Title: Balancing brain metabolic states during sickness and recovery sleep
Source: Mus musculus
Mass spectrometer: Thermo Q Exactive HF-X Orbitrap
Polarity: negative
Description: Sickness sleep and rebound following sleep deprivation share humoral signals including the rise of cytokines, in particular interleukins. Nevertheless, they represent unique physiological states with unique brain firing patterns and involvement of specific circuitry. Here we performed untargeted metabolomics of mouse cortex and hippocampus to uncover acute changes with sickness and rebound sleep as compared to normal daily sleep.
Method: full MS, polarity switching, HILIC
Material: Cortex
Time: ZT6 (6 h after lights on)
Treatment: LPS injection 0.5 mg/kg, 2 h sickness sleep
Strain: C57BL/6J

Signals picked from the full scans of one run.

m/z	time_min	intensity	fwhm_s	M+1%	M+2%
106.0407	4.18	4.3e6	4	-	-
174.0403	4.18	2.6e6	26	8	-
109.0404	4.18	1.7e6	4	-	-
132.0564	4.18	1.2e6	4	-	-
163.0621	4.18	1.0e6	7	-	-
82.0408	4.18	9.2e5	4	-	-
145.0516	4.18	8.5e5	4	-	-
148.0512	4.18	8.3e5	4	-	-
122.0356	4.18	7.5e5	4	-	-
136.0511	4.18	7.3e5	4	-	-
124.0512	4.18	6.7e5	4	-	-
150.0668	4.18	5.2e5	4	-	-
108.0200	4.18	4.0e5	8	-	-
175.0620	4.18	3.9e5	8	-	-
133.0517	4.18	3.8e5	6	-	-
110.0356	4.18	3.5e5	4	-	-
125.0353	4.18	3.5e5	12	-	-
177.0777	4.18	3.4e5	4	-	-
162.0669	4.18	2.9e5	3	-	-
121.0291	4.20	4.4e6	9	-	-
466.1012	4.20	7.1e5	25	16	-
131.0346	4.20	4.5e5	30	-	-
448.0395	4.22	6.7e5	29	17	-
91.0398	4.23	7.1e5	7	-	-
95.9799	4.25	6.7e5	65	-	-
121.0291	4.27	4.9e6	10	-	-
101.0605	4.27	4.8e6	7	-	-
134.0600	4.27	4.1e5	6	-	-
116.0349	4.29	5.0e5	15	-	-
73.0293	4.31	3.1e6	23	-	-
294.9926	4.31	4.8e5	24	-	-
76.9698	4.33	5.9e5	129	-	-
235.0388	4.33	3.5e5	15	-	-
372.9698	4.33	3.3e5	14	-	-
112.0513	4.35	2.6e6	18	5	-
315.0843	4.35	1.0e6	17	12	-
285.0738	4.38	1.2e6	18	-	-
89.0242	4.40	4.6e6	14	-	-
87.0449	4.40	4.4e6	45	-	-
255.2324	4.42	3.6e6	19	-	-
109.0404	4.42	1.6e6	5	-	-
83.0249	4.42	1.5e6	5	-	-
132.0563	4.42	9.1e5	5	-	-
91.0299	4.42	8.0e5	5	-	-
82.0409	4.42	7.3e5	5	-	-
121.0516	4.42	7.0e5	5	-	-
163.0621	4.42	6.7e5	5	-	-
145.0516	4.42	6.7e5	5	-	-
136.0512	4.42	6.4e5	5	-	-
148.0513	4.42	6.1e5	5	-	-
124.0512	4.42	5.3e5	6	-	-
133.0516	4.42	4.9e5	5	-	-
134.0358	4.42	4.7e5	5	-	-
120.0563	4.42	4.6e5	5	-	-
150.0668	4.42	3.9e5	5	-	-
81.0456	4.42	3.9e5	5	-	-
111.0560	4.42	3.7e5	5	-	-
177.0777	4.42	3.7e5	8	-	-
147.0672	4.42	3.3e5	5	-	-
122.0356	4.42	3.2e5	5	-	-
105.0455	4.42	3.1e5	5	-	-
86.0245	4.42	3.1e5	157	-	-
118.0407	4.42	3.0e5	5	-	-
138.0668	4.42	2.8e5	5	-	-
166.9932	4.44	1.1e6	53	-	-
101.0605	4.46	4.8e6	16	-	-
84.0089	4.46	1.3e6	12	-	-
124.9910	4.46	9.0e5	3	-	-
71.0136	4.46	7.9e5	11	-	-
138.0192	4.48	4.0e6	60	-	-
143.1073	4.48	3.6e6	7	-	-
165.0404	4.48	9.9e5	28	-	-
72.9929	4.48	3.6e5	21	-	-
174.0403	4.50	2.7e6	16	-	-
96.9693	4.50	2.0e6	45	-	-
147.0295	4.50	3.0e5	25	-	-
71.0137	4.52	9.6e5	12	-	-
155.0094	4.52	8.9e5	17	-	-
335.0784	4.54	6.6e5	16	-	-
121.0292	4.55	4.6e6	6	-	-
85.0293	4.55	2.1e6	29	6	3
112.0513	4.55	1.5e6	23	-	-
239.0395	4.55	1.3e6	18	6	-
161.0623	4.55	4.4e5	20	-	-
354.1391	4.55	3.2e5	19	-	-
143.1073	4.57	3.7e6	7	-	-
96.9694	4.57	1.9e6	12	-	-
278.1286	4.57	1.1e6	15	13	44
177.0220	4.57	3.8e5	15	-	-
238.0431	4.57	3.5e5	18	-	-
297.1522	4.57	3.1e5	127	-	-
279.1250	4.59	4.2e6	13	11	-
111.0197	4.59	1.7e6	10	-	-
243.0616	4.59	1.5e6	4	-	-
126.9869	4.59	9.4e5	4	-	-
423.1842	4.59	2.9e5	11	-	-
135.0781	4.61	6.2e5	8	-	-
264.1083	4.61	3.5e5	11	-	-
171.0425	4.61	3.0e5	8	-	-
89.0242	4.63	3.7e6	15	-	-
85.0293	4.63	2.2e6	23	-	-
125.0020	4.63	2.8e5	6	-	-
174.0403	4.65	2.8e6	38	-	-
134.0487	4.65	1.2e6	18	-	-
123.0213	4.65	4.2e5	20	-	-
253.1287	4.65	3.6e5	19	-	-
181.0713	4.65	3.3e5	19	-	-
88.0483	4.65	3.3e5	37	-	-
89.0242	4.67	3.9e6	3	-	-
143.1073	4.67	3.8e6	21	-	-
73.0293	4.67	3.0e6	8	-	-
129.0917	4.67	2.7e6	6	-	-
126.9868	4.67	1.9e6	6	-	-
84.0089	4.67	1.3e6	4	-	-
69.0344	4.67	1.2e6	12	-	-
179.0556	4.67	9.6e5	26	-	-
71.0137	4.67	7.8e5	11	-	-
125.9904	4.67	3.9e5	18	-	-
339.1222	4.67	3.9e5	29	-	-
101.0605	4.69	4.8e6	23	-	-
93.0343	4.69	4.3e6	17	-	-
96.9771	4.69	4.3e5	11	-	-
102.0557	4.70	7.0e5	43	-	-
79.9572	4.70	6.4e5	9	-	-
135.0537	4.70	6.0e5	9	-	-
135.0791	4.70	5.6e5	8	-	-
106.9805	4.70	3.8e5	24	-	-
121.0292	4.72	4.7e6	11	-	-
219.1749	4.72	3.5e6	12	-	-
135.0451	4.72	2.8e5	27	-	-
101.0241	4.74	7.7e5	59	-	-
135.0690	4.74	6.2e5	7	-	-
84.0089	4.76	1.3e6	7	-	-
112.9853	4.76	9.4e5	9	-	-
387.1209	4.76	7.5e5	16	16	-
103.0398	4.76	5.6e5	24	-	-
135.0782	4.76	4.8e5	5	-	-
124.9937	4.76	3.7e5	16	-	-
317.0174	4.76	3.0e5	16	-	-
144.0298	4.76	2.9e5	36	-	-
255.2324	4.78	3.8e6	28	-	-
125.0022	4.78	3.5e5	10	-	-
315.0021	4.78	2.8e5	23	-	-
369.0600	4.80	4.1e6	18	11	4
372.1039	4.80	1.0e6	20	19	-
135.9446	4.80	9.8e5	48	-	-
165.0404	4.80	8.7e5	15	-	-
336.0784	4.80	6.1e5	23	13	12
82.0408	4.80	5.6e5	5	-	-
91.0299	4.80	5.3e5	15	-	-
82.0296	4.80	3.3e5	18	-	-
135.0309	4.80	2.8e5	5	-	-
76.9698	4.82	6.3e5	18	-	-
306.0572	4.82	3.7e5	24	-	-
279.0382	4.82	3.0e5	20	-	-
106.0407	4.84	2.3e6	5	-	-
96.9771	4.84	4.2e5	12	-	-
103.0146	4.85	2.1e6	5	-	-
123.0213	4.85	3.8e5	10	-	-
129.0190	4.87	4.7e6	9	-	-
89.0242	4.87	2.8e6	21	-	-
454.1492	4.87	9.1e5	17	16	-
152.0349	4.87	8.1e5	47	-	-
487.1308	4.87	6.3e5	15	19	-
200.0559	4.87	4.7e5	15	-	-
110.0244	4.89	1.2e6	18	6	68
119.0346	4.89	6.2e5	42	-	-
140.0349	4.89	3.0e5	18	-	-
106.0407	4.91	3.8e6	7	-	-
495.1166	4.91	7.8e5	19	20	-
107.0360	4.91	7.5e5	10	-	-
132.0563	4.91	5.7e5	10	-	-
163.0622	4.91	3.8e5	6	-	-
122.0356	4.91	3.1e5	6	-	-
164.0713	4.93	1.1e6	7	-	-
245.0772	4.95	4.7e5	18	-	-
84.0089	4.97	1.3e6	14	-	-
106.0408	4.99	4.4e6	3	5	-
107.0360	4.99	7.6e5	5	-	-
120.0564	4.99	3.1e5	5	-	-
163.0623	4.99	3.1e5	9	-	-
174.0985	5.00	2.3e6	6	-	-
91.0299	5.00	3.7e5	16	-	-
101.0605	5.02	4.6e6	12	-	-
96.9694	5.02	1.9e6	8	-	-
112.0513	5.02	1.1e6	14	-	-
425.0125	5.02	2.9e5	17	-	-
135.0659	5.04	3.7e6	9	-	-
138.0193	5.04	3.7e6	71	-	-
379.0999	5.04	3.2e5	12	16	-
143.1073	5.06	3.7e6	71	-	-
129.0917	5.06	2.7e6	23	-	-
92.0252	5.08	8.1e5	9	-	-
157.0127	5.10	3.4e5	23	-	-
293.0511	5.10	3.2e5	16	-	-
328.0444	5.12	1.2e6	29	-	-
75.0085	5.12	9.2e5	33	-	-
346.1182	5.14	1.1e6	18	12	5
165.0746	5.14	1.0e6	7	-	-
136.0278	5.14	5.0e5	17	-	-
121.0291	5.17	4.8e6	8	-	-
93.0343	5.17	4.4e6	28	-	-
75.0085	5.17	9.4e5	34	-	-
219.1749	5.19	3.6e6	54	-	-
189.0399	5.19	8.6e5	8	-	-
187.0719	5.19	8.2e5	9	-	-
76.9698	5.19	6.2e5	29	-	-
322.1135	5.19	4.7e5	30	18	-
147.0447	5.19	3.7e5	16	-	-
146.0455	5.21	1.8e6	32	-	-
96.9693	5.21	1.7e6	16	-	-
193.0712	5.21	1.4e6	18	7	-
217.0824	5.21	9.6e5	28	-	-
156.0749	5.21	3.7e5	15	-	-
129.0190	5.23	4.5e6	16	-	-
85.0293	5.23	1.2e6	24	-	-
173.0951	5.23	1.2e6	16	-	-
135.9447	5.25	1.1e6	55	-	-
87.0449	5.27	4.2e6	29	-	-
84.0089	5.27	1.4e6	87	-	-
96.9771	5.27	4.5e5	20	-	-
121.0291	5.29	4.3e6	9	-	-
189.0399	5.29	1.1e6	10	10	-
112.0513	5.32	8.9e5	5	-	-
163.0619	5.34	3.1e5	5	-	-
135.0659	5.40	6.7e5	6	-	-
121.0291	5.46	4.1e6	7	-	-
235.0817	5.46	1.6e6	33	-	-
166.9932	5.46	9.6e5	11	-	-
135.0659	5.49	7.4e5	9	-	-
147.0294	5.49	3.1e5	19	-	-
101.0241	5.51	7.3e5	10	-	-
123.0212	5.55	2.8e5	6	-	-
73.0293	5.61	2.9e6	34	-	-
187.0719	5.61	2.4e6	35	8	-
165.0404	5.61	9.0e5	54	-	-
101.0241	5.61	6.7e5	16	-	-
147.0294	5.61	3.8e5	6	-	-
94.9900	5.61	3.3e5	53	-	-
85.0293	5.63	1.1e6	70	-	-
135.0659	5.63	5.9e5	22	-	-
87.0449	5.65	3.7e6	9	-	-
96.9693	5.65	1.9e6	26	-	-
128.0350	5.66	4.1e6	15	-	-
123.0212	5.66	3.2e5	7	-	-
283.2635	5.68	2.1e6	141	-	-
96.9771	5.68	5.1e5	40	-	-
168.0497	5.70	5.7e5	278	7	-
198.9538	5.70	3.2e5	67	-	-
101.0605	5.72	4.6e6	22	-	-
93.0011	5.72	7.8e5	24	-	-
137.1041	5.72	5.1e5	8	-	-
129.0191	5.76	3.9e6	6	-	-
106.0407	5.76	2.6e6	6	5	-
91.0299	5.76	3.4e5	6	-	-
379.0555	5.78	2.9e5	24	-	-
147.0294	5.80	3.8e5	11	-	-
78.9187	5.82	1.2e6	17	-	-
76.9698	5.82	6.7e5	26	-	-
174.9562	5.82	4.5e5	20	-	-
252.9347	5.82	3.0e5	20	-	-
80.9166	5.83	1.4e6	12	-	-
142.9168	5.83	4.3e5	18	-	-
140.9189	5.83	4.0e5	19	-	-
112.0513	5.87	9.2e5	28	-	-
172.9574	5.87	5.9e5	69	-	-
94.9899	5.87	3.6e5	12	-	-
101.0605	5.89	4.2e6	6	-	-
132.0563	5.89	3.2e5	6	-	-
166.9932	5.91	9.9e5	14	-	-
107.0360	5.91	7.0e5	6	-	-
78.9588	5.91	5.2e5	20	-	-
76.9698	5.93	7.1e5	9	-	-
147.0295	5.93	5.0e5	9	-	-
270.9453	5.95	7.9e5	23	9	98
101.0605	5.99	4.4e6	10	-	-
78.9187	5.99	8.6e5	10	-	-
132.0298	5.99	4.1e5	31	-	-
116.0713	5.99	2.9e5	20	-	-
121.0291	6.00	4.2e6	26	-	-
178.0716	6.00	3.4e5	17	-	-
258.9204	6.00	3.1e5	58	-	-
89.0242	6.02	2.0e6	16	-	-
112.0513	6.02	9.8e5	14	-	-
174.0403	6.04	2.1e6	32	-	-
93.0011	6.04	7.5e5	21	-	-
123.0213	6.04	6.5e5	25	-	-
112.9859	6.04	5.6e5	3	-	-
200.0405	6.04	5.2e5	6	-	-
136.1007	6.04	4.7e5	15	14	-
169.0978	6.06	1.0e6	134	11	-
155.0458	6.06	4.0e5	23	-	-
264.1082	6.06	3.0e5	16	-	-
174.9562	6.08	6.9e5	16	-	-
96.9693	6.10	1.9e6	17	-	-
94.9899	6.10	3.8e5	24	-	-
106.0408	6.12	2.1e6	5	5	-
107.0360	6.12	6.3e5	6	-	-
91.0299	6.12	3.6e5	5	-	-
132.0563	6.12	3.6e5	5	-	-
121.0516	6.12	2.9e5	7	-	-
73.0293	6.14	2.8e6	11	-	-
78.9588	6.14	5.0e5	9	-	-
121.0503	6.14	3.4e5	12	-	-
87.0449	6.16	3.6e6	23	-	-
219.1749	6.16	3.5e6	32	-	-
166.9932	6.17	1.1e6	17	-	-
147.0295	6.17	7.8e5	14	6	-
101.0605	6.19	4.5e6	26	-	-
76.9698	6.21	7.6e5	16	-	-
95.9799	6.23	9.0e5	78	-	-
112.0513	6.25	9.0e5	16	-	-
147.0294	6.25	8.1e5	4	-	-
136.0341	6.25	3.5e5	6	-	-
267.0650	6.27	6.5e5	10	-	-
267.0615	6.27	3.1e5	10	-	-
535.1532	6.29	1.9e6	10	25	5
78.9588	6.29	5.7e5	8	-	-
543.1388	6.29	4.9e5	11	22	-
289.0548	6.29	3.4e5	17	-	-
219.1749	6.31	3.9e6	50	-	-
130.0869	6.31	3.6e6	10	-	-
478.1602	6.31	1.3e6	16	17	5
268.0702	6.31	1.1e6	11	11	-
174.9561	6.31	8.1e5	9	-	-
66.7690	6.31	7.9e5	12	-	-
66.7696	6.31	6.3e5	11	-	-
557.1351	6.31	4.4e5	10	19	-
138.0192	6.32	3.8e6	11	-	-
129.0917	6.32	2.6e6	66	-	-
152.9955	6.32	1.5e6	6	-	-
467.1173	6.32	4.0e5	13	23	-
121.0291	6.34	4.5e6	13	-	-
93.0343	6.34	4.5e6	33	-	-
89.0242	6.34	2.0e6	21	-	-
96.9693	6.34	1.9e6	18	-	-
200.0405	6.34	1.0e6	20	-	-
391.0638	6.34	9.5e5	24	13	-
76.9698	6.34	9.2e5	19	-	-
111.0084	6.34	9.1e5	43	-	-
96.9771	6.34	6.5e5	29	-	-
123.0213	6.34	6.0e5	25	-	-
389.0482	6.34	4.1e5	25	-	-
143.1073	6.36	3.5e6	15	-	-
449.0235	6.36	5.6e5	18	14	-
342.5662	6.36	4.6e5	9	34	-
350.1084	6.36	3.7e5	24	-	-
254.0148	6.36	3.6e5	35	-	-
686.1409	6.36	3.1e5	9	24	-
154.0571	6.38	1.3e6	4	-	-
148.0433	6.38	5.3e5	4	-	-
131.0345	6.38	3.3e5	25	-	-
174.9562	6.42	8.6e5	10	-	-
135.0309	6.44	2.3e6	6	-	-
95.9799	6.44	1.0e6	14	-	-
152.0291	6.44	4.6e5	18	-	-
410.1246	6.44	3.4e5	28	-	-
380.9878	6.44	3.2e5	14	-	-
303.0106	6.44	3.0e5	29	-	-
87.0449	6.46	3.5e6	72	-	-
143.1073	6.46	3.3e6	14	-	-
170.9964	6.46	7.8e5	97	-	-
390.1332	6.46	3.2e5	8	-	-
123.9017	6.46	2.9e5	25	-	-
163.0608	6.47	1.3e6	6	5	-
78.9588	6.49	5.4e5	30	-	-
96.9694	6.51	4.0e6	7	-	-
152.9954	6.51	1.9e6	16	-	-
148.0434	6.51	1.6e6	12	9	4
107.0360	6.53	1.2e6	5	-	-
208.9341	6.53	7.5e5	5	-	-
132.0564	6.53	7.2e5	5	-	-
109.0404	6.53	6.8e5	5	-	-
148.0513	6.53	4.2e5	7	-	-
136.0512	6.53	2.9e5	6	-	-
154.0572	6.55	4.8e6	14	-	-
135.0296	6.55	2.7e6	7	-	-
147.0295	6.55	1.3e6	18	-	-
166.9933	6.55	9.4e5	7	-	-
87.0085	6.55	7.7e5	35	-	-
105.0190	6.55	3.7e5	36	-	-
121.0292	6.57	4.2e6	11	-	-
208.9853	6.57	1.4e6	6	-	-
372.9698	6.57	8.6e5	72	9	-
94.9899	6.57	3.3e5	5	-	-
101.0605	6.59	4.2e6	36	-	-
73.0293	6.59	2.6e6	34	-	-
174.9562	6.61	1.1e6	9	-	-
173.0563	6.61	5.0e5	12	-	-
95.9799	6.62	9.8e5	16	-	-
222.0978	6.62	5.9e5	14	-	-
230.1027	6.62	4.0e5	8	-	-
89.0242	6.64	1.8e6	15	-	-
197.8074	6.64	1.5e6	7	-	-
195.8103	6.64	1.0e6	7	-	-
107.0360	6.64	9.5e5	5	-	-
121.0516	6.64	5.8e5	3	-	-
132.0563	6.64	4.8e5	5	-	-
145.0516	6.64	3.3e5	5	-	-
136.0512	6.64	2.8e5	5	-	-
